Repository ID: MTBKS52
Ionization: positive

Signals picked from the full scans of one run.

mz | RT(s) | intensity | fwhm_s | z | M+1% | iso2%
518.469 | 971 | 3.1e1 | 11 | - | - | -
643.584 | 971 | 2.9e1 | 3 | - | - | -
722.752 | 971 | 1.9e1 | 3 | - | - | -
778.721 | 971 | 1.3e1 | 5 | - | - | -
658.619 | 971 | 6.8e1 | 10 | - | - | -
510.501 | 971 | 6.8e1 | 9 | - | - | -
633.614 | 971 | 6.6e1 | 15 | - | - | -
672.639 | 971 | 5.7e1 | 7 | - | - | -
700.653 | 971 | 4.4e1 | 8 | - | - | -
319.294 | 971 | 4.1e1 | 2 | - | - | -
605.578 | 972 | 5.9e1 | 9 | - | - | -
512.511 | 972 | 5.3e1 | 12 | - | - | -
551.528 | 972 | 4.7e1 | 4 | - | - | -
682.625 | 972 | 4.6e1 | 7 | - | - | -
559.503 | 972 | 2.8e1 | 4 | - | - | -
802.781 | 972 | 1.3e1 | 5 | - | - | -
522.501 | 972 | 6.1e1 | 7 | - | - | -
674.638 | 972 | 5.8e1 | 4 | - | - | -
535.502 | 972 | 3.9e1 | 7 | - | - | -
494.476 | 972 | 3.1e1 | 3 | - | - | -
407.332 | 972 | 3.0e1 | 7 | - | - | -
675.655 | 973 | 4.7e1 | 10 | - | - | -
512.504 | 973 | 4.6e1 | 4 | - | - | -
498.898 | 973 | 2.6e1 | 13 | - | - | -
493.451 | 973 | 1.9e1 | 5 | - | - | -
557.576 | 973 | 1.8e1 | 5 | - | - | -
579.558 | 973 | 6.4e1 | 14 | - | - | -
158.964 | 973 | 5.9e1 | 29 | - | - | -
570.588 | 973 | 4.5e1 | 5 | - | - | -
546.491 | 973 | 4.3e1 | 5 | - | - | -
597.607 | 973 | 3.5e1 | 5 | - | - | -
615.556 | 973 | 3.3e1 | 4 | - | - | -
480.450 | 973 | 3.2e1 | 9 | - | - | -
655.584 | 973 | 2.7e1 | 4 | - | - | -
492.453 | 973 | 2.4e1 | 11 | - | - | -
724.681 | 973 | 2.4e1 | 4 | - | - | -
499.487 | 973 | 1.9e1 | 6 | - | - | -
574.530 | 974 | 6.2e1 | 12 | - | - | -
521.472 | 974 | 3.3e1 | 11 | - | - | -
698.645 | 974 | 3.3e1 | 11 | - | - | -
730.719 | 974 | 2.1e1 | 3 | - | - | -
427.300 | 974 | 2.1e1 | 4 | - | - | -
136.020 | 974 | 1.4e1 | 4 | - | - | -
674.652 | 974 | 6.7e1 | 17 | - | - | -
548.518 | 974 | 6.0e1 | 3 | - | - | -
413.274 | 974 | 5.5e1 | 6 | - | - | -
623.626 | 974 | 5.4e1 | 12 | - | - | -
663.639 | 974 | 4.7e1 | 5 | - | - | -
549.516 | 974 | 3.5e1 | 4 | - | - | -
566.878 | 974 | 2.7e1 | 8 | - | - | -
531.378 | 974 | 1.7e1 | 4 | - | - | -
560.504 | 975 | 5.5e1 | 6 | - | - | -
586.534 | 975 | 4.3e1 | 8 | - | - | -
555.551 | 975 | 3.9e1 | 6 | - | - | -
572.509 | 975 | 3.8e1 | 9 | - | - | -
525.516 | 975 | 3.7e1 | 7 | - | - | -
362.923 | 975 | 3.5e1 | 3 | - | - | -
587.518 | 975 | 3.2e1 | 4 | - | - | -
566.886 | 975 | 3.2e1 | 5 | - | - | -
139.989 | 975 | 3.1e1 | 7 | - | - | -
541.547 | 975 | 3.0e1 | 3 | - | - | -
736.729 | 975 | 2.7e1 | 4 | - | - | -
469.927 | 975 | 1.7e1 | 5 | - | - | -
441.320 | 975 | 1.3e1 | 5 | - | - | -
638.637 | 975 | 7.6e1 | 14 | - | - | -
619.598 | 975 | 6.3e1 | 11 | - | - | -
558.502 | 975 | 3.1e1 | 6 | - | - | -
747.732 | 975 | 1.6e1 | 5 | - | - | -
144.982 | 976 | 7.8e1 | 33 | - | - | -
567.559 | 976 | 6.3e1 | 20 | - | - | -
690.689 | 976 | 5.1e1 | 2 | - | - | -
546.499 | 976 | 4.7e1 | 3 | - | - | -
577.543 | 976 | 4.5e1 | 4 | - | - | -
547.486 | 976 | 3.1e1 | 5 | - | - | -
514.534 | 976 | 3.0e1 | 6 | - | - | -
528.533 | 976 | 2.7e1 | 5 | - | - | -
102.091 | 976 | 1.6e1 | 4 | - | - | -
653.673 | 976 | 2.8e1 | 4 | - | - | -
634.869 | 976 | 2.2e1 | 3 | - | - | -
519.454 | 976 | 2.1e1 | 5 | - | - | -
186.981 | 976 | 1.6e1 | 2 | - | - | -
537.906 | 976 | 1.2e1 | 4 | - | - | -
704.690 | 977 | 4.7e1 | 4 | - | - | -
691.682 | 977 | 3.8e1 | 7 | - | - | -
494.464 | 977 | 3.3e1 | 5 | - | - | -
689.658 | 977 | 3.0e1 | 9 | - | - | -
701.661 | 977 | 2.7e1 | 4 | - | - | -
143.956 | 977 | 2.6e1 | 3 | - | - | -
599.526 | 977 | 2.3e1 | 4 | - | - | -
746.738 | 977 | 2.1e1 | 5 | - | - | -
737.692 | 977 | 1.7e1 | 4 | - | - | -
481.453 | 977 | 1.2e1 | 5 | - | - | -
652.655 | 977 | 5.8e1 | 18 | - | - | -
551.520 | 977 | 4.7e1 | 8 | - | - | -
556.578 | 977 | 2.9e1 | 4 | - | - | -
485.353 | 977 | 2.4e1 | 7 | - | - | -
802.751 | 977 | 1.9e1 | 4 | - | - | -
656.597 | 978 | 5.5e1 | 8 | - | - | -
614.571 | 978 | 5.4e1 | 6 | - | - | -
716.697 | 978 | 3.6e1 | 5 | - | - | -
712.658 | 978 | 3.4e1 | 3 | - | - | -
143.068 | 978 | 3.3e1 | 17 | - | - | -
469.921 | 978 | 2.7e1 | 7 | - | - | -
521.479 | 978 | 2.6e1 | 6 | - | - | -
683.614 | 978 | 2.3e1 | 7 | - | - | -
630.590 | 978 | 7.5e1 | 29 | - | - | -
565.544 | 978 | 6.6e1 | 7 | - | - | -
664.663 | 978 | 6.4e1 | 7 | - | - | -
631.585 | 978 | 5.0e1 | 6 | - | - | -
143.959 | 978 | 3.6e1 | 5 | - | - | -
484.488 | 978 | 3.1e1 | 16 | - | - | -
487.359 | 978 | 2.2e1 | 10 | - | - | -
766.722 | 978 | 1.2e1 | 5 | - | - | -
607.591 | 979 | 6.4e1 | 21 | - | - | -
512.505 | 979 | 5.4e1 | 4 | - | - | -
643.586 | 979 | 4.1e1 | 7 | - | - | -
443.327 | 979 | 2.5e1 | 5 | - | - | -
740.713 | 979 | 2.1e1 | 7 | - | - | -
313.234 | 979 | 2.0e1 | 4 | - | - | -
103.950 | 979 | 1.9e1 | 5 | - | - | -
436.364 | 979 | 1.3e1 | 3 | - | - | -
644.608 | 979 | 7.6e1 | 29 | - | - | -
536.516 | 979 | 6.8e1 | 4 | - | - | -
265.958 | 979 | 5.2e1 | 7 | - | - | -
700.669 | 979 | 4.7e1 | 10 | - | - | -
496.487 | 979 | 4.4e1 | 4 | - | - | -
496.320 | 979 | 1.9e1 | 5 | - | - | -
468.451 | 979 | 1.5e1 | 8 | - | - | -
357.263 | 979 | 1.3e1 | 4 | - | - | -
600.536 | 980 | 4.8e1 | 5 | - | - | -
714.670 | 980 | 4.2e1 | 16 | - | - | -
626.560 | 980 | 4.2e1 | 4 | - | - | -
362.923 | 980 | 3.3e1 | 3 | - | - | -
184.982 | 980 | 2.5e1 | 6 | - | - | -
708.499 | 980 | 1.3e1 | 3 | - | - | -
581.570 | 980 | 7.5e1 | 4 | - | - | -
595.594 | 980 | 6.4e1 | 4 | - | - | -
534.497 | 980 | 6.1e1 | 35 | - | - | -
663.655 | 980 | 5.6e1 | 6 | - | - | -
728.706 | 980 | 3.2e1 | 5 | - | - | -
547.486 | 980 | 3.2e1 | 4 | - | - | -
545.446 | 980 | 2.0e1 | 3 | - | - | -
616.578 | 981 | 7.6e1 | 24 | - | - | -
563.523 | 981 | 5.8e1 | 5 | - | - | -
675.645 | 981 | 4.6e1 | 7 | - | - | -
498.500 | 981 | 4.3e1 | 5 | - | - | -
661.636 | 981 | 4.2e1 | 6 | - | - | -
338.339 | 981 | 3.7e1 | 5 | - | - | -
718.714 | 981 | 3.4e1 | 3 | - | - | -
506.466 | 981 | 3.1e1 | 5 | - | - | -
729.692 | 981 | 1.8e1 | 5 | - | - | -
136.021 | 981 | 1.7e1 | 4 | - | - | -
548.508 | 981 | 7.2e1 | 9 | 1 | 56 | -
522.504 | 981 | 6.4e1 | 5 | - | - | -
637.633 | 981 | 5.4e1 | 5 | - | - | -
665.672 | 981 | 3.5e1 | 5 | - | - | -
407.324 | 981 | 2.9e1 | 6 | - | - | -
472.476 | 981 | 1.9e1 | 8 | - | - | -
141.956 | 981 | 1.9e1 | 4 | - | - | -
570.446 | 981 | 1.2e1 | 5 | - | - | -
430.915 | 982 | 5.7e1 | 12 | - | - | -
635.623 | 982 | 5.7e1 | 18 | - | - | -
525.519 | 982 | 3.3e1 | 6 | - | - | -
468.436 | 982 | 1.9e1 | 5 | - | - | -
802.795 | 982 | 1.9e1 | 5 | - | - | -
605.575 | 982 | 6.2e1 | 11 | - | - | -
647.617 | 982 | 5.3e1 | 18 | - | - | -
668.617 | 982 | 3.7e1 | 4 | - | - | -
669.586 | 982 | 3.6e1 | 4 | - | - | -
644.597 | 983 | 7.3e1 | 9 | - | - | -
512.518 | 983 | 5.2e1 | 9 | - | - | -
702.685 | 983 | 5.1e1 | 9 | - | - | -
601.541 | 983 | 4.2e1 | 4 | - | - | -
518.459 | 983 | 3.2e1 | 4 | - | - | -
671.607 | 983 | 3.0e1 | 4 | - | - | -
139.986 | 983 | 2.7e1 | 6 | - | - | -
742.707 | 983 | 2.2e1 | 5 | - | - | -
809.860 | 983 | 1.6e1 | 5 | - | - | -
621.593 | 983 | 5.9e1 | 7 | - | - | -
603.552 | 983 | 4.7e1 | 6 | - | - | -
558.503 | 983 | 3.7e1 | 8 | - | - | -
685.632 | 983 | 3.1e1 | 6 | - | - | -
541.552 | 983 | 2.8e1 | 7 | - | - | -
655.573 | 983 | 2.5e1 | 5 | - | - | -
757.721 | 983 | 1.6e1 | 3 | - | - | -
537.917 | 983 | 1.4e1 | 4 | - | - | -
630.581 | 984 | 7.7e1 | 10 | - | - | -
660.632 | 984 | 6.7e1 | 4 | - | - | -
690.682 | 984 | 5.9e1 | 10 | - | - | -
577.538 | 984 | 4.6e1 | 5 | - | - | -
362.919 | 984 | 4.1e1 | 5 | - | - | -
555.557 | 984 | 3.6e1 | 6 | - | - | -
629.562 | 984 | 3.5e1 | 5 | - | - | -
500.513 | 984 | 2.2e1 | 4 | - | - | -
760.768 | 984 | 2.1e1 | 3 | - | - | -
770.843 | 984 | 1.7e1 | 4 | - | - | -
624.623 | 984 | 7.3e1 | 5 | - | - | -
567.561 | 984 | 5.1e1 | 4 | - | - | -
586.534 | 984 | 4.9e1 | 3 | - | - | -
535.493 | 984 | 3.6e1 | 3 | - | - | -
482.467 | 984 | 3.0e1 | 3 | - | - | -
509.489 | 984 | 2.9e1 | 6 | - | - | -
527.530 | 984 | 2.6e1 | 4 | - | - | -
710.681 | 984 | 2.5e1 | 5 | - | - | -
407.326 | 984 | 2.1e1 | 8 | - | - | -
707.479 | 984 | 1.3e1 | 6 | - | - | -
540.550 | 985 | 7.4e1 | 5 | - | - | -
688.660 | 985 | 6.2e1 | 18 | - | - | -
565.544 | 985 | 5.3e1 | 7 | - | - | -
572.501 | 985 | 3.6e1 | 5 | - | - | -
539.540 | 985 | 3.6e1 | 8 | - | - | -
470.470 | 985 | 2.1e1 | 4 | - | - | -
614.565 | 985 | 5.8e1 | 6 | - | - | -
549.509 | 985 | 4.8e1 | 5 | - | - | -
642.595 | 985 | 4.8e1 | 10 | - | - | -
684.634 | 985 | 4.5e1 | 16 | - | - | -
696.631 | 985 | 3.1e1 | 4 | - | - | -
341.262 | 985 | 1.9e1 | 4 | - | - | -
139.990 | 985 | 1.8e1 | 5 | - | - | -
711.618 | 985 | 1.1e1 | 5 | - | - | -
676.664 | 986 | 7.1e1 | 10 | - | - | -
635.614 | 986 | 6.2e1 | 7 | - | - | -
690.674 | 986 | 5.5e1 | 9 | - | - | -
561.515 | 986 | 3.0e1 | 5 | - | - | -
730.714 | 986 | 2.9e1 | 4 | - | - | -
492.454 | 986 | 2.0e1 | 5 | - | - | -
401.930 | 986 | 1.6e1 | 4 | - | - | -
526.528 | 986 | 7.3e1 | 10 | - | - | -
646.612 | 986 | 7.0e1 | 4 | - | - | -
621.610 | 986 | 5.9e1 | 4 | - | - | -
673.629 | 986 | 4.3e1 | 12 | - | - | -
430.278 | 986 | 2.5e1 | 3 | - | - | -
184.988 | 986 | 1.5e1 | 5 | - | - | -
144.982 | 987 | 7.8e1 | 15 | - | - | -
601.548 | 987 | 4.3e1 | 7 | - | - | -
551.530 | 987 | 4.3e1 | 6 | - | - | -
559.503 | 987 | 3.0e1 | 5 | - | - | -
712.665 | 987 | 2.9e1 | 7 | - | - | -
103.957 | 987 | 2.7e1 | 19 | - | - | -
699.639 | 987 | 2.3e1 | 3 | - | - | -
447.907 | 987 | 1.7e1 | 4 | - | - | -
452.418 | 987 | 1.6e1 | 4 | - | - | -
105.953 | 987 | 1.4e1 | 15 | - | - | -
467.437 | 987 | 1.1e1 | 5 | - | - | -
577.546 | 987 | 6.0e1 | 3 | - | - | -
603.548 | 987 | 5.6e1 | 6 | - | - | -
698.655 | 987 | 2.6e1 | 5 | - | - | -
513.512 | 987 | 2.6e1 | 3 | - | - | -
685.414 | 987 | 2.3e1 | 7 | - | - | -
557.468 | 987 | 2.2e1 | 3 | - | - | -
536.513 | 988 | 7.1e1 | 7 | - | - | -
588.535 | 988 | 6.5e1 | 5 | - | - | -
645.604 | 988 | 5.6e1 | 7 | - | - | -
686.654 | 988 | 4.8e1 | 5 | - | - | -
793.556 | 988 | 3.5e1 | 4 | - | - | -
725.675 | 988 | 1.5e1 | 4 | - | - | -
540.542 | 988 | 6.2e1 | 3 | - | - | -
658.618 | 988 | 5.9e1 | 24 | - | - | -
663.650 | 988 | 4.4e1 | 4 | - | - | -
611.627 | 988 | 3.3e1 | 3 | - | - | -
518.464 | 988 | 2.9e1 | 7 | - | - | -
627.553 | 988 | 2.6e1 | 5 | - | - | -
115.087 | 988 | 2.4e1 | 10 | - | - | -
758.719 | 988 | 2.2e1 | 5 | - | - | -
770.861 | 988 | 1.6e1 | 6 | - | - | -
616.570 | 989 | 6.9e1 | 5 | - | - | -
406.325 | 989 | 6.8e1 | 3 | - | - | -
609.611 | 989 | 5.7e1 | 6 | - | - | -
716.689 | 989 | 3.6e1 | 5 | - | - | -
612.629 | 989 | 3.2e1 | 3 | - | - | -
519.465 | 989 | 2.4e1 | 3 | - | - | -
470.465 | 989 | 2.2e1 | 4 | - | - | -
170.094 | 989 | 1.6e1 | 11 | - | - | -
139.985 | 989 | 1.4e1 | 7 | - | - | -
591.566 | 989 | 5.0e1 | 7 | - | - | -
523.493 | 989 | 3.2e1 | 3 | - | - | -
498.890 | 989 | 2.9e1 | 3 | - | - | -
341.267 | 989 | 2.2e1 | 5 | - | - | -
544.467 | 989 | 2.1e1 | 4 | - | - | -
497.466 | 989 | 2.1e1 | 4 | - | - | -
685.435 | 989 | 1.9e1 | 4 | - | - | -
516.438 | 989 | 1.8e1 | 3 | - | - | -
630.589 | 990 | 7.5e1 | 17 | - | - | -
619.587 | 990 | 6.2e1 | 16 | - | - | -
600.549 | 990 | 4.7e1 | 9 | - | - | -
666.677 | 990 | 4.7e1 | 5 | - | - | -
633.612 | 990 | 4.5e1 | 3 | - | - | -
586.526 | 990 | 4.1e1 | 5 | - | - | -
491.427 | 990 | 1.2e1 | 4 | - | - | -
397.326 | 990 | 7.1e1 | 5 | - | - | -
649.640 | 990 | 6.3e1 | 12 | - | - | -
623.622 | 990 | 5.9e1 | 11 | - | - | -
111.017 | 990 | 5.3e1 | 8 | - | - | -
600.539 | 990 | 5.3e1 | 4 | - | - | -
704.684 | 990 | 5.2e1 | 14 | - | - | -
619.575 | 990 | 4.8e1 | 5 | - | - | -
718.712 | 990 | 3.5e1 | 7 | - | - | -
535.503 | 990 | 2.8e1 | 3 | - | - | -
304.974 | 990 | 1.4e1 | 7 | - | - | -
509.477 | 991 | 2.7e1 | 4 | - | - | -
507.454 | 991 | 1.8e1 | 5 | - | - | -
136.021 | 991 | 1.8e1 | 5 | - | - | -
430.908 | 991 | 7.1e1 | 12 | - | - | -
617.574 | 991 | 5.9e1 | 9 | - | - | -
540.549 | 991 | 5.5e1 | 6 | - | - | -
597.607 | 991 | 3.6e1 | 6 | - | - | -
712.678 | 991 | 2.8e1 | 5 | - | - | -
102.083 | 991 | 2.4e1 | 7 | - | - | -
624.630 | 992 | 7.2e1 | 12 | - | - | -
569.570 | 992 | 3.6e1 | 5 | - | - | -
533.481 | 992 | 2.8e1 | 4 | - | - | -
770.850 | 992 | 2.6e1 | 3 | - | - | -
184.985 | 992 | 1.3e1 | 3 | - | - | -
659.618 | 992 | 5.6e1 | 6 | - | - | -
686.643 | 992 | 5.0e1 | 6 | - | - | -
494.467 | 992 | 3.4e1 | 10 | - | - | -
706.713 | 992 | 3.3e1 | 6 | - | - | -
143.067 | 992 | 2.7e1 | 2 | - | - | -
107.964 | 992 | 1.5e1 | 12 | - | - | -
406.332 | 993 | 7.6e1 | 19 | - | - | -
158.964 | 993 | 7.4e1 | 12 | - | - | -
579.560 | 993 | 6.5e1 | 15 | - | - | -
639.661 | 993 | 3.5e1 | 5 | - | - | -
447.900 | 993 | 2.7e1 | 4 | - | - | -
569.454 | 993 | 1.5e1 | 5 | - | - | -
638.650 | 993 | 6.5e1 | 7 | - | - | -
642.587 | 993 | 4.4e1 | 7 | - | - | -
508.481 | 993 | 4.3e1 | 5 | - | - | -
496.479 | 993 | 3.9e1 | 7 | - | - | -
655.589 | 993 | 3.2e1 | 6 | - | - | -
720.714 | 993 | 3.1e1 | 6 | - | - | -
656.585 | 994 | 5.4e1 | 4 | - | - | -
362.926 | 994 | 5.4e1 | 6 | - | - | -
520.482 | 994 | 4.4e1 | 16 | - | - | -
702.679 | 994 | 4.2e1 | 4 | - | - | -
539.529 | 994 | 4.2e1 | 5 | - | - | -
719.662 | 994 | 2.9e1 | 3 | - | - | -
667.564 | 994 | 2.7e1 | 7 | - | - | -
143.956 | 994 | 1.3e1 | 5 | - | - | -
663.638 | 994 | 4.8e1 | 7 | - | - | -
628.578 | 994 | 4.7e1 | 4 | - | - | -
586.531 | 994 | 4.6e1 | 7 | - | - | -
677.666 | 994 | 4.3e1 | 10 | - | - | -
572.514 | 994 | 4.1e1 | 9 | - | - | -
730.697 | 994 | 3.6e1 | 8 | - | - | -
617.442 | 994 | 3.5e1 | 3 | - | - | -
556.579 | 994 | 3.4e1 | 8 | - | - | -
401.940 | 994 | 2.9e1 | 12 | - | - | -
724.676 | 994 | 2.2e1 | 7 | - | - | -
644.601 | 995 | 6.9e1 | 8 | - | - | -
510.498 | 995 | 5.1e1 | 7 | - | - | -
566.888 | 995 | 4.1e1 | 5 | - | - | -
509.489 | 995 | 2.7e1 | 5 | - | - | -
521.465 | 995 | 2.5e1 | 4 | - | - | -
471.337 | 995 | 1.9e1 | 7 | - | - | -
526.518 | 995 | 6.0e1 | 6 | - | - | -
508.485 | 995 | 4.4e1 | 8 | - | - | -
686.651 | 995 | 4.1e1 | 4 | - | - | -
698.649 | 995 | 3.9e1 | 15 | - | - | -
563.523 | 995 | 3.4e1 | 3 | - | - | -
544.475 | 995 | 3.0e1 | 9 | - | - | -
772.764 | 995 | 1.5e1 | 5 | - | - | -
676.660 | 996 | 7.1e1 | 8 | - | - | -
674.642 | 996 | 5.8e1 | 5 | - | - | -
567.556 | 996 | 5.4e1 | 9 | - | - | -
525.514 | 996 | 3.2e1 | 4 | - | - | -
443.328 | 996 | 2.7e1 | 6 | - | - | -
481.436 | 996 | 2.1e1 | 3 | - | - | -
768.743 | 996 | 2.0e1 | 3 | - | - | -
406.327 | 996 | 7.0e1 | 5 | 1 | 30 | -
637.629 | 996 | 5.8e1 | 3 | - | - | -
615.557 | 996 | 4.1e1 | 7 | - | - | -
701.657 | 996 | 3.5e1 | 3 | - | - | -
838.814 | 996 | 2.7e1 | 3 | - | - | -
527.535 | 996 | 2.5e1 | 8 | - | - | -
301.141 | 996 | 1.1e1 | 4 | - | - | -
265.963 | 997 | 6.3e1 | 34 | - | - | -
706.708 | 997 | 3.8e1 | 4 | - | - | -
712.654 | 997 | 3.3e1 | 5 | - | - | -
531.465 | 997 | 2.3e1 | 5 | - | - | -
519.458 | 997 | 2.3e1 | 4 | - | - | -
449.353 | 997 | 1.4e1 | 7 | - | - | -
672.616 | 998 | 4.8e1 | 4 | - | - | -
659.604 | 998 | 4.6e1 | 8 | - | - | -
587.520 | 998 | 4.3e1 | 4 | - | - | -
629.568 | 998 | 4.2e1 | 10 | - | - | -
673.640 | 998 | 3.8e1 | 6 | - | - | -
581.578 | 998 | 6.8e1 | 5 | - | - | -
680.672 | 998 | 4.8e1 | 2 | - | - | -
560.509 | 998 | 4.4e1 | 7 | - | - | -
509.478 | 998 | 3.0e1 | 6 | - | - | -
129.990 | 998 | 2.9e1 | 9 | - | - | -
577.538 | 999 | 5.7e1 | 4 | - | - | -
670.616 | 999 | 4.7e1 | 21 | - | - | -
441.348 | 999 | 4.5e1 | 3 | - | - | -
631.587 | 999 | 4.4e1 | 4 | - | - | -
601.536 | 999 | 4.3e1 | 7 | - | - | -
597.607 | 999 | 4.2e1 | 5 | - | - | -
561.510 | 999 | 4.2e1 | 9 | - | - | -
675.661 | 999 | 4.1e1 | 7 | - | - | -
